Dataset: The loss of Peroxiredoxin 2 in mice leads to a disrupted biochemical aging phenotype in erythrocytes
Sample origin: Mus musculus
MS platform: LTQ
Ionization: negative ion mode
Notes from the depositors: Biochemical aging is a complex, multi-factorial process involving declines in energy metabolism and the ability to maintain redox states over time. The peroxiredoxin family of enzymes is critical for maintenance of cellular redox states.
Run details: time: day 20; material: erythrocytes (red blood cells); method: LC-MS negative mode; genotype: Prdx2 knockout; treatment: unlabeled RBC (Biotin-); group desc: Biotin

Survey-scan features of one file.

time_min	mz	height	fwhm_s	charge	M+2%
0.07	223.0	1.8e3	3	-	-
0.11	300.4	1.0e3	5	-	-
0.14	222.2	2.2e3	2	-	-
0.15	267.3	1.2e3	3	-	-
0.17	111.2	1.9e3	4	-	-
0.19	316.5	1.2e3	6	-	-
0.23	120.3	2.5e3	5	-	-
0.25	202.1	1.4e3	4	-	-
0.26	316.0	1.1e3	5	-	-
0.30	246.1	1.6e3	16	-	-
0.31	328.8	1.3e3	19	-	-
0.32	300.6	1.1e3	5	-	-
0.32	222.1	1.1e3	6	-	-
0.33	316.8	1.6e3	6	-	-
0.34	266.6	1.4e3	2	-	-
0.34	271.2	1.0e3	7	-	-
0.40	351.1	1.0e3	6	-	-
0.42	216.1	1.1e3	14	-	-
0.47	222.3	2.2e3	2	-	-
0.49	372.6	1.0e3	3	-	-
0.50	311.2	2.1e3	5	1	-
0.52	261.3	1.2e3	4	-	-
0.54	342.8	1.5e3	2	1	-
0.55	805.2	4.3e3	2	-	-
0.55	796.5	3.0e3	2	-	-
0.55	228.2	1.5e3	11	-	-
0.56	169.0	1.1e4	8	-	-
0.56	364.3	4.2e3	3	-	-
0.56	604.7	3.4e3	2	1	-
0.56	287.1	2.2e3	4	-	-
0.56	369.1	1.1e3	5	-	-
0.56	432.8	5.6e3	2	-	-
0.56	308.9	1.4e3	3	-	-
0.56	274.0	1.1e3	5	-	-
0.57	370.9	9.5e3	2	1	-
0.57	352.9	6.0e3	3	-	-
0.57	376.8	5.5e3	2	1	-
0.57	422.2	4.0e3	2	-	-
0.57	483.1	2.4e3	2	-	-
0.57	540.9	2.0e3	4	-	-
